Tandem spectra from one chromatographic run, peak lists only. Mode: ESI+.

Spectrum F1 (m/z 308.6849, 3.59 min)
strong (>30%): 85.0281 99.0801 116.0166 123.0419 162.0221 179.0507 281.1823 300.1797 307.1647
medium (5-30%): 81.0689 91.0561 95.0913 145.0582 263.1544 270.1754 273.1262 290.1352 291.2149

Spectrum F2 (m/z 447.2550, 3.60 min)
strong (>30%): 331.1335 445.2378 447.2584
medium (5-30%): 170.1163 203.0509 216.1796 228.1217 239.1349 267.1983 270.0815 285.1332 287.1106 289.1151 331.1839 332.1395 425.3763 426.7123 427.2350

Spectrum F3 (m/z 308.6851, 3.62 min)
strong (>30%): 300.1771 307.1625 308.6849
medium (5-30%): 76.0233 116.0204 121.1033 124.1156 159.0726 162.0218 169.0556 179.0528 219.0851 220.1652 225.1051 251.1319 289.1455 297.1685 300.6804

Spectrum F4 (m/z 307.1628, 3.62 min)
strong (>30%): 133.1028 162.0219 307.1635
medium (5-30%): 76.0381 85.0312 95.0503 95.0853 116.0222 133.0638 139.1469 149.1336 179.0464 180.0534 206.0872 242.8974 251.1193 263.0768 300.1811

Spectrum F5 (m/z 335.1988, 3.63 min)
strong (>30%): 162.0229 318.1744 335.1949
medium (5-30%): 97.0273 144.0118 158.9975 163.0281 164.0161 182.9956 209.0855 243.1085 249.0322 302.0633 317.1135 318.3045 319.1400 319.1806 333.1729

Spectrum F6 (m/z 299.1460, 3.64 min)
strong (>30%): 198.0564 299.1457
medium (5-30%): 99.0438 107.0505 145.0999 147.1171 175.0030 183.0576 183.1062 198.9767 211.0744 212.0737 216.0509 218.0900 236.1019 258.8594 261.0009 268.0976

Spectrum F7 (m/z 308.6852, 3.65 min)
strong (>30%): 161.9821 162.0254 179.0480 228.0325
medium (5-30%): 85.0286 93.0688 95.0933 116.0166 138.0253 167.0704 179.0170 191.1145 202.1042 220.1595 247.1400 276.8712 287.1444 291.1232

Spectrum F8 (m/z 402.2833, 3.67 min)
strong (>30%): 402.2842
medium (5-30%): 93.0687 95.0872 103.0642 118.0507 121.1034 145.0480 161.1341 163.1489 236.0345 245.1434 280.9085 282.1850 333.1947 383.1788 385.2008 385.2460 400.2643

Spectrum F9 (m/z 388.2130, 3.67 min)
strong (>30%): 83.0468 109.0959 122.0271 151.1124 153.0255 169.1178 181.0477 217.1381 223.0618 227.1431 258.1485 274.1111 274.8931 301.0880 333.1729 337.9920 386.2581 388.2086

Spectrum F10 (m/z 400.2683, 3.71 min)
strong (>30%): 400.2698
medium (5-30%): 99.0802 144.0917 145.0493 182.1588 197.1492 261.1071 334.0314 344.0010
weak (<5%): 85.0293 86.0886 89.0610 133.1143 163.1485 257.2119 297.1651 329.8408 386.0887

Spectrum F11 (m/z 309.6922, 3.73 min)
strong (>30%): 162.0229 179.0491 221.1729
medium (5-30%): 83.0866 85.0276 99.0810 116.0139 145.0583 181.0449 211.1637 258.1751 259.1826 272.1859 283.1894 286.2069 290.2114 301.6787 309.6933

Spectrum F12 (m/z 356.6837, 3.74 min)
strong (>30%): 104.1060 116.0228 161.0959 162.0208 179.0503 180.0493 184.0744 184.1231 184.1664 250.7939 269.1089 298.1919 355.1802
medium (5-30%): 95.0812 163.0267 245.1243 268.1434 325.1658

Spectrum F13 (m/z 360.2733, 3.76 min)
strong (>30%): 360.2744
medium (5-30%): 85.0198 104.1075 105.1085 162.0214 163.1478 167.1314 179.0516 179.1441 180.0479 181.1611 184.0570 184.0772 238.2156 247.0825 287.1431 307.2027 346.1737

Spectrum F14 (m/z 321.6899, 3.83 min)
strong (>30%): 83.0848 100.0378 139.1480 147.0758 149.0945 162.0228 164.0184 179.0495 205.1201 211.0595 211.1434 284.1718 290.8951 300.0932 312.1765 312.6834 313.2048 320.1583

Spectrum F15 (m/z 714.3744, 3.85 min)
strong (>30%): 104.1071 184.0727 714.3762
medium (5-30%): 105.1100 185.0771 186.0414 235.9640 273.2213 353.2730 354.3005 367.6639 395.1723 425.2568 485.2382 488.4855 655.5513 656.3088 696.3521

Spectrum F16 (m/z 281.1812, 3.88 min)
strong (>30%): 85.0290 99.0846 102.0978 104.9997 111.0702 129.0806 130.0576 213.1099 221.1740 252.9462 254.1417 258.1718 262.1309 262.9214 263.1152 269.1089 272.1885 281.1785

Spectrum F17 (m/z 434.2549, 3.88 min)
strong (>30%): 122.0262 213.1448 313.2330 434.2568
medium (5-30%): 124.0200 131.0838 145.0996 159.1254 161.1273 173.0828 195.1353 217.1935 253.2132 277.1644 277.2170 295.1083 295.2246 321.9633

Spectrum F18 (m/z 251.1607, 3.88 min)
strong (>30%): 101.0962 104.1098 233.1508 234.9520 239.9389 251.1602
medium (5-30%): 107.0482 124.9977 131.0770 177.0291 183.1031 197.0902 198.9355 202.1038 205.1730 207.1832 219.0936 221.9237

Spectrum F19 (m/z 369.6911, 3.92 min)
strong (>30%): 179.0497 184.0726 239.1399
medium (5-30%): 97.1037 107.0874 111.0817 123.0465 123.1168 149.1066 156.0779 162.0243 166.0677 179.0274 251.0653 279.2018 290.9087 306.1051 354.1692

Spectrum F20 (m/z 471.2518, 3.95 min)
strong (>30%): 357.1496 471.2520
medium (5-30%): 162.0161 179.0506 188.0408 188.0900 189.0350 195.1079 207.0519 207.1493 240.1153 254.1304 310.2449 311.1470 329.1974 358.1487 459.6976 469.2379

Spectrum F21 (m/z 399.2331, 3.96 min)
strong (>30%): 399.2370
medium (5-30%): 88.1070 105.0693 161.1395 183.0954 184.0715 189.1019 215.1094 228.1799 239.1243 257.1193 263.2062 266.2227 361.1940 366.2224 382.1779 383.3974 397.1865

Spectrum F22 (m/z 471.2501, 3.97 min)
strong (>30%): 357.1488 471.2492
medium (5-30%): 110.0694 116.0744 134.0325 165.0889 177.1114 179.0511 199.0664 203.1075 254.1429 332.1411 358.1504 463.2777 465.1399 467.2511 469.2382 469.2754

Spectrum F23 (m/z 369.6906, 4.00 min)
strong (>30%): 184.0732 213.1644 253.1953 351.1639
medium (5-30%): 91.0556 107.0873 157.0670 159.1164 173.1336 179.0479 185.0802 197.1323 211.1489 258.1075 271.2039 281.1704 360.6709 369.6939

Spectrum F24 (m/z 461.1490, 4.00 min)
strong (>30%): 271.2090 443.1405 444.1372 445.1404 461.1524
medium (5-30%): 190.9538 197.1304 253.1987 272.2133 309.1526 345.1718 381.1910 396.2772 409.1169 424.7513 426.1304 426.7607 441.0804

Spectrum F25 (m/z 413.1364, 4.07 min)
strong (>30%): 142.9365 300.1239 411.1660
medium (5-30%): 134.1083 144.9424 149.0601 161.1260 173.1342 187.0991 187.1182 259.1532 271.1982 275.1960 277.2184 282.1271 316.6570 334.2813 413.1396

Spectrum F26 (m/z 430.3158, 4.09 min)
strong (>30%): 430.3153
medium (5-30%): 110.1028 111.0442 111.0808 121.0003 121.0974 145.0301 153.0524 155.0708 173.0800 191.1761 209.1852 217.1046 227.1039 253.1970 345.1560 389.1786 413.1366

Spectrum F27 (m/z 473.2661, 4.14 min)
strong (>30%): 471.3068 473.2675
medium (5-30%): 99.0799 102.0909 105.0691 123.1168 161.1329 163.1132 179.0485 179.1391 207.1352 241.1974 259.2068 260.2127 277.2153 295.2251 359.1599 456.2418

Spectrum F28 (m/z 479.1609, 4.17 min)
strong (>30%): 136.1156 136.9230 172.9445 180.1457 190.9472 245.1383 265.0734 271.2040 289.1724 425.1302 443.1411 445.1581 446.1579 461.1517 462.1526 462.3224 477.2752 479.1626

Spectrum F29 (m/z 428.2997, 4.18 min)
strong (>30%): 428.2997
medium (5-30%): 85.0290 93.0705 105.0712 124.1220 127.1106 145.0486 147.1265 198.0896 211.1029 225.1849 239.1314 240.0993 253.1522 281.1317 392.2164 413.1591 426.2200

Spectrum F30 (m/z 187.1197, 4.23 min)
strong (>30%): 187.1200
medium (5-30%): 106.9041 170.9561

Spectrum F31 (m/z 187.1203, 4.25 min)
strong (>30%): 187.1212
weak (<5%): 99.0821 112.1201 133.0338 160.1043 169.0840 170.1110 170.9536 176.0899

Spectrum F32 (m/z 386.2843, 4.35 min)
strong (>30%): 386.2892
medium (5-30%): 85.0293 102.0959 109.1021 123.1169 135.1415 136.0889 165.1324 179.1767 197.1967 214.1745 237.9720 266.2615 284.2493 308.9096 321.2637 370.8786 384.2769

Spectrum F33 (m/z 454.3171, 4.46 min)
strong (>30%): 454.3194
medium (5-30%): 93.0724 135.1159 136.1201 156.0106 161.1037 173.0926 175.0896 179.1419 205.1929 231.0461 254.0972 271.1938 340.1256 348.8522 375.1011 377.2215 452.3242

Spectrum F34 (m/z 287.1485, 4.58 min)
strong (>30%): 113.0594
medium (5-30%): 113.0140 114.0644 116.9882 161.1291 189.1594 193.0825 206.1159 228.2461 240.2017 240.2360 241.2398 249.0817 251.2078 285.1299 285.2567

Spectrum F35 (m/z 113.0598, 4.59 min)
strong (>30%): 113.0602
medium (5-30%): 113.1072

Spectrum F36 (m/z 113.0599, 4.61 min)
strong (>30%): 113.0599
medium (5-30%): 112.8721 113.0308 113.1600

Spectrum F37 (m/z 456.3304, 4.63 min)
strong (>30%): 456.3334
medium (5-30%): 99.0796 101.0643 119.0912 143.1108 145.0470 146.0513 217.2085 219.1706 222.2237 240.2344 247.1367 259.2086 300.1660 338.2337 363.2783 419.2538 437.2625

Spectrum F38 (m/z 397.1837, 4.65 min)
strong (>30%): 397.1849
medium (5-30%): 119.0846 130.0554 187.1568 192.0101 237.1893 238.2178 240.2322 245.1277 257.0680 263.9463 303.1925 365.2748 375.2057 381.2397 384.6614 389.0719 395.2318

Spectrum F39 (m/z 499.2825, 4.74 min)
strong (>30%): 499.2833
medium (5-30%): 104.0161 117.0717 162.0211 171.1092 187.1452 263.1758 267.0766 269.1179 303.2299 406.2428 456.0007 471.7932 476.1634 481.2770 483.3344 496.2609 497.2506

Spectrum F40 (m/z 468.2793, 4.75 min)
strong (>30%): 227.1237 414.3001 415.3028 432.3074
medium (5-30%): 95.0790 123.1142 215.1404 215.1784 278.1736 308.1213 339.2729 378.9979 393.2057 416.3053 451.1910 451.7900 466.3191 468.2827

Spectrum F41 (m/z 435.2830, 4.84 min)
strong (>30%): 435.2892
medium (5-30%): 95.0853 121.0990 125.0892 139.0493 141.1308 153.1265 162.1316 178.0829 203.1218 235.0931 243.1333 258.0588 293.1347 299.1388 394.2191 403.0939 415.3647

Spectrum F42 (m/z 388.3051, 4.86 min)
strong (>30%): 388.3053
medium (5-30%): 85.0274 86.0312 113.0604 121.0748 129.0942 145.0461 147.0830 192.1894 225.1035 229.1401 230.1209 282.3318 283.0752 287.1371 306.3351 311.2202 379.2202

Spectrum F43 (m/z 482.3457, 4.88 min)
strong (>30%): 482.3488
medium (5-30%): 147.1216 189.1288 219.0612 243.2119 292.8957 297.3362 315.1356 331.8324 363.6727 397.1857 426.8350 429.8354 434.4099 444.8234 455.2115 462.1807 464.2509

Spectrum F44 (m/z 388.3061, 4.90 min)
strong (>30%): 388.3051
medium (5-30%): 85.0349 138.0509 145.0231 145.0497 153.1019 183.0953 209.1936 259.1765 266.8273 267.0876 275.1969 302.2121 323.1871 333.1547 382.4385 386.2904 386.6914

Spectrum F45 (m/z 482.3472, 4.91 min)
strong (>30%): 439.1260 482.3463
medium (5-30%): 116.9968 125.0981 140.1059 163.0992 231.0556 246.1141 273.0537 286.1328 347.1068 364.1899 372.1454 374.8511 411.0373 416.4897 441.2151 479.2778

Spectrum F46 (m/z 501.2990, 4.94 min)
strong (>30%): 501.3050
medium (5-30%): 85.0643 116.0162 143.1109 143.9794 162.0126 171.1283 195.1385 209.0540 280.0948 287.2423 367.0956 383.1439 424.2600 435.1707 446.8510 471.9470 483.2951

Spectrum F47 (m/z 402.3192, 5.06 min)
strong (>30%): 402.3198
medium (5-30%): 85.0302 137.0607 143.0656 157.1248 204.1222 205.1591 212.1317 213.1190 272.1529 353.8550 365.2283 372.9028 374.2191 391.3421 399.6669 399.9814 400.3028

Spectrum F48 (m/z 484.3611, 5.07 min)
strong (>30%): 484.3638
medium (5-30%): 85.0294 139.0543 219.0587 254.1454 259.0356 263.2352 265.1807 288.1576 313.1560 335.0221 358.7266 363.1077 412.0879 456.9561 463.9514 465.2735 481.2396

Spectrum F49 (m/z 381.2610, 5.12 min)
strong (>30%): 204.0735 374.2647 379.1980 381.2608
medium (5-30%): 228.1043 235.0928 249.1158 263.1023 263.1799 289.0097 302.1702 309.1299 349.6711 355.1367 359.4166 367.2552 371.6917 372.2026

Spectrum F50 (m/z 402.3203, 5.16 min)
strong (>30%): 402.3235
medium (5-30%): 85.0281 109.0666 134.0717 145.0517 163.1474 223.2043 229.0859 245.2336 273.0666 274.1174 310.8164 314.8375 323.6703 350.8564 373.0945 380.8819 385.2395

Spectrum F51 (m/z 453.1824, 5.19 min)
strong (>30%): 97.0625 108.0871 189.0768 249.1503 264.0690 268.2642 290.8950 298.0990 300.1173 339.0027 385.6615 391.1601 400.0125 409.2731 427.2835 428.8451 437.2619 451.2677

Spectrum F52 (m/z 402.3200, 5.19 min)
strong (>30%): 402.3220
medium (5-30%): 85.0384 125.1336 173.0559 203.0392 205.0332 205.1217 241.0847 263.0732 270.2829 273.1652 323.0720 344.2294 354.2028 367.3123 373.1597 391.1246 400.3072

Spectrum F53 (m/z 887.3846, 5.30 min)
strong (>30%): 887.3868
medium (5-30%): 245.1403 274.9294 303.1511 325.1915 347.1254 353.1323 375.2098 380.0006 385.0679 417.1566 435.1788 454.8384 463.2481 508.5831 560.3345 605.2875 759.0602

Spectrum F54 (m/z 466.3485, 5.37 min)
strong (>30%): 466.3521
medium (5-30%): 81.0696 99.0800 100.0718 117.0732 123.1170 127.0951 163.1527 173.1333 177.1752 215.1661 216.1855 263.2449 273.2108 305.2485 337.2018 381.1467 414.2697

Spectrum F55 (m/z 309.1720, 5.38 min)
strong (>30%): 95.0819 109.1063 142.9397 151.1125 164.0824 165.1607 183.1806 205.0479 218.8701 250.0695 287.0802 292.1264 307.1901
medium (5-30%): 269.9103

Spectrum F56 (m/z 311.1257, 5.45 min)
strong (>30%): 142.9395 268.2643 311.1268
medium (5-30%): 109.0896 156.0730 183.1707 199.0749 213.0491 217.1234 227.9632 248.2211 275.6926 295.8789 309.1407 309.1897 309.2562

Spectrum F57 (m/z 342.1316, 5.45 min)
strong (>30%): 117.0700 123.0794 129.0988 153.0895 154.9323 156.9276 163.0788 172.9409 190.9502 195.0827 197.1101 208.9530 223.1301 240.2299 280.2679 295.1976 307.0992 340.2541

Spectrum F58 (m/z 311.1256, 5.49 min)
strong (>30%): 268.2623 311.1266
medium (5-30%): 142.9321 167.0651 189.1154 198.0730 211.2015 229.0583 232.9970 240.9861 247.0897 257.2277 263.0832 269.2726 271.1418 285.0457 293.2245 309.1384

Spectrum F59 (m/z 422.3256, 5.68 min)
strong (>30%): 320.2934 422.3253
medium (5-30%): 93.0684 109.1039 155.1063 173.8530 222.9748 239.1305 248.1984 300.0754 305.2306 308.2056 320.3568 346.2010 351.1244 357.1590 405.1630 406.1933

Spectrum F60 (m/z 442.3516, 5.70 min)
strong (>30%): 442.3533
medium (5-30%): 83.0829 85.0365 86.0335 93.0685 109.0932 115.1086 141.1660 144.0985 145.0611 179.1391 219.2143 245.0711 252.0726 283.0983 292.0236 408.2673 425.9710

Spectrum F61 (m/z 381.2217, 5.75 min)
strong (>30%): 381.2262
medium (5-30%): 131.9817 133.0867 167.1141 175.1373 176.9367 187.0943 233.1369 246.0766 272.2120 273.2414 275.1837 294.2747 320.2973 325.1377 377.1449 379.2525 379.2810

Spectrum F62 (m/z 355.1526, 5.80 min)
strong (>30%): 355.1523
medium (5-30%): 142.9226 142.9392 223.0556 258.1790 261.0971 263.2382 293.7213 295.2180 297.2060 308.2763 332.1955 353.1748 353.2293
weak (<5%): 327.0254

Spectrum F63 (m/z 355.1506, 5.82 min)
strong (>30%): 355.1556
medium (5-30%): 133.0888 142.9307 163.1524 243.0274 253.1236 263.1960 275.1238 275.1733 275.1965 279.2284 311.2202 324.2651 327.1836 331.2703 336.1670 353.1529 353.2627

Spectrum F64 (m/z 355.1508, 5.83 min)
strong (>30%): 355.1547
medium (5-30%): 91.0546 99.0780 113.0603 127.0680 142.9399 160.9468 169.1045 201.1480 203.1300 224.1811 228.1523 243.1639 254.2179 293.2297 297.1954 348.1979 353.1765

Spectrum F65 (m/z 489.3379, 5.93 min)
strong (>30%): 489.3397
medium (5-30%): 145.0637 149.0604 154.1285 165.0504 195.0992 235.1295 328.8536 332.2280 349.1389 384.2082 403.1095 415.2466 423.1648 428.3340 469.3065 487.3064 487.3367

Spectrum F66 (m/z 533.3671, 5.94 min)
strong (>30%): 533.3648
medium (5-30%): 133.1049 143.1035 153.0746 174.9606 176.1374 199.1056 208.0700 232.1555 289.2671 309.1894 319.9050 393.2268 436.7458 475.3050 486.2256 513.3452 531.3580

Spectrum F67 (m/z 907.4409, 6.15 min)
strong (>30%): 443.2039 487.2314 907.4538
medium (5-30%): 205.7980 308.3387 337.2447 383.2831 385.2926 386.3004 444.2101 465.2469 481.2187 487.3322 488.2349 489.2385 594.0939 779.0277 905.4263

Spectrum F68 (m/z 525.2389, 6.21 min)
strong (>30%): 525.2413
medium (5-30%): 182.0591 225.1520 233.0786 243.1616 251.0749 270.1881 279.1849 287.1881 288.1898 331.2117 375.2367 419.2249 445.2851 446.2869 477.3087 523.2150 523.3201

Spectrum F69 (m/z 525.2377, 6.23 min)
strong (>30%): 525.2423
medium (5-30%): 190.0451 207.0523 225.1506 241.1458 242.1542 251.0803 261.1733 287.1848 305.2108 331.2191 375.2370 401.2592 402.2589 419.2636 445.2825 446.2919 523.2203

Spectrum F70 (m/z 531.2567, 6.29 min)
strong (>30%): 531.2598
medium (5-30%): 177.1135 239.0953 257.0718 257.2302 281.1061 283.1754 327.2208 353.2340 388.2367 411.2978 427.3033 451.3666 452.2964 452.3406 452.3838 487.1059 529.3506

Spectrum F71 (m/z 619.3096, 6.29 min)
strong (>30%): 619.3132
medium (5-30%): 499.3624
weak (<5%): 239.0845 243.1289 265.1060 287.1474 309.1292 321.2489 363.2564 495.3336 500.3667 501.3675 515.3538 516.3654 517.3660 539.4249 617.2900 617.3787

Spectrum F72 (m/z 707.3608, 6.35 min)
strong (>30%): 707.3636
medium (5-30%): 587.4142
weak (<5%): 91.0549 171.0971 255.2356 281.0957 283.1172 311.1893 339.2566 395.2918 543.3880 588.4222 589.4141 603.4052 606.4224 627.4144 689.0854 705.4682

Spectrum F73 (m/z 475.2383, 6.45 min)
strong (>30%): 169.0808 223.8468 424.7805 473.3409 475.2362
medium (5-30%): 239.0846 245.1487 265.0758 284.1543 303.2088 391.1710 399.1677 424.2654 424.7698 428.8358 441.3304 457.1755 473.2783

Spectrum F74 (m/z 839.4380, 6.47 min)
strong (>30%): 839.4432
medium (5-30%): 193.1262 265.1508 413.1850 413.8310 424.8414 451.9453 475.3001 490.4541 496.2797 649.4637 698.9724 718.3593 719.4827 720.5122 738.5080 807.8767 837.5095

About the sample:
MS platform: maXis
Study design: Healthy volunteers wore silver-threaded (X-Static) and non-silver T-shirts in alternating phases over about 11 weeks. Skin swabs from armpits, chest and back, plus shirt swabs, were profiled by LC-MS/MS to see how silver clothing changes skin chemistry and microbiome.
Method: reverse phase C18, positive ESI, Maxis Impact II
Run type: pooled QC
Title: Lululemon clothes study
